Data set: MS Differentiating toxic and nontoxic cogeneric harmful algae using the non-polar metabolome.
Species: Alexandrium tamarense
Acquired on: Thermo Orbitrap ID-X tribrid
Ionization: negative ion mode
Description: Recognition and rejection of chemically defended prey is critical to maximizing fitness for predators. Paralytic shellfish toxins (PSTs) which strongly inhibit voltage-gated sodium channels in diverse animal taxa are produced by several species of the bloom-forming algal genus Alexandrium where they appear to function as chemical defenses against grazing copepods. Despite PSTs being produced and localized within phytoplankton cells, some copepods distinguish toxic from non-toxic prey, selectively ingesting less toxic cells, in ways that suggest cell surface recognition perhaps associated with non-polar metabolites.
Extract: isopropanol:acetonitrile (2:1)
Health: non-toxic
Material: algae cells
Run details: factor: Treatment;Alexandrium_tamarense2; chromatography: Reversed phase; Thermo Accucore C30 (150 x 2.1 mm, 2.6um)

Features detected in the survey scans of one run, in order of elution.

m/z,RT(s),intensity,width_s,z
583.312,57,9.4e5,15,-
495.261,57,9.1e5,15,-
641.318,57,6.4e5,11,-
685.344,57,5.7e5,12,-
561.291,57,5.1e5,8,-
493.258,57,5.0e5,7,-
473.276,58,8.9e5,19,-
559.312,58,7.9e5,15,-
530.270,58,3.9e5,6,-
381.228,58,1.3e6,14,-
627.338,58,6.9e5,18,-
493.245,58,5.9e5,8,-
442.253,58,5.1e5,9,-
387.185,58,4.6e5,7,-
697.380,58,4.6e5,12,-
417.205,58,3.8e5,15,-
683.401,58,3.6e5,56,-
609.328,58,3.5e5,18,-
617.354,58,3.5e5,18,-
516.291,58,3.4e5,7,-
213.150,59,1.2e6,9,-
529.303,59,1.1e6,19,-
571.312,59,1.0e6,17,-
221.082,59,8.3e5,4,-
287.187,59,7.8e5,12,-
526.340,59,7.2e5,7,-
412.242,59,6.5e5,11,-
541.303,59,1.2e6,17,-
437.255,59,6.2e5,18,-
267.161,59,5.2e5,6,-
484.300,59,4.2e5,23,-
249.153,59,3.6e5,3,-
572.343,60,1.2e6,7,1
472.264,60,4.9e5,15,-
392.183,60,4.3e5,7,-
374.226,60,3.9e5,7,-
498.280,60,3.6e5,8,-
468.269,60,3.6e5,15,-
509.240,60,3.5e5,5,-
771.417,60,3.1e5,5,-
557.296,60,1.2e6,14,1
527.287,60,1.1e6,20,1
326.205,60,9.3e5,10,-
481.281,60,8.7e5,16,-
729.435,60,8.6e5,8,1
286.211,60,8.1e5,9,-
601.323,60,7.5e5,15,-
470.285,60,7.0e5,17,-
581.333,60,6.5e5,18,-
683.365,60,6.4e5,7,-
655.370,60,6.0e5,20,-
430.253,60,5.6e5,15,-
595.312,60,5.5e5,9,-
601.359,60,4.9e5,24,-
458.285,60,4.8e5,14,-
587.343,60,4.6e5,20,-
653.354,60,4.4e5,17,-
517.303,60,4.1e5,14,-
531.238,60,3.8e5,7,-
743.386,60,3.8e5,6,-
512.296,60,3.7e5,12,-
681.386,60,3.6e5,15,-
382.231,60,3.5e5,8,-
639.302,60,3.2e5,6,-
614.326,60,2.8e5,12,-
395.244,61,1.3e6,15,-
314.206,61,8.5e5,10,-
585.328,61,8.2e5,19,-
423.239,61,6.9e5,15,-
509.277,61,6.7e5,14,-
345.228,61,6.3e5,9,-
419.221,61,6.0e5,19,-
567.317,61,5.8e5,20,-
573.328,61,5.3e5,14,-
545.334,61,4.7e5,16,-
359.126,61,4.6e5,6,-
351.217,61,4.4e5,10,-
372.247,61,4.2e5,14,-
393.228,61,3.7e5,7,-
623.343,61,3.6e5,17,-
713.412,61,3.5e5,10,-
556.284,61,2.9e5,4,-
384.247,62,7.3e5,20,-
501.308,62,6.0e5,30,-
433.237,62,5.3e5,13,-
537.308,62,4.9e5,15,-
556.320,62,4.0e5,15,-
701.375,62,3.4e5,14,-
370.231,62,5.7e5,12,-
287.223,62,4.7e5,8,-
669.422,62,2.6e5,7,-
561.247,62,2.6e5,4,-
557.333,63,7.4e5,23,-
227.165,63,7.1e5,8,-
551.324,63,3.6e5,24,-
496.301,63,2.8e5,19,-
454.253,63,2.7e5,7,-
647.328,63,2.5e5,6,-
467.266,63,1.0e6,17,-
435.206,63,1.0e6,10,-
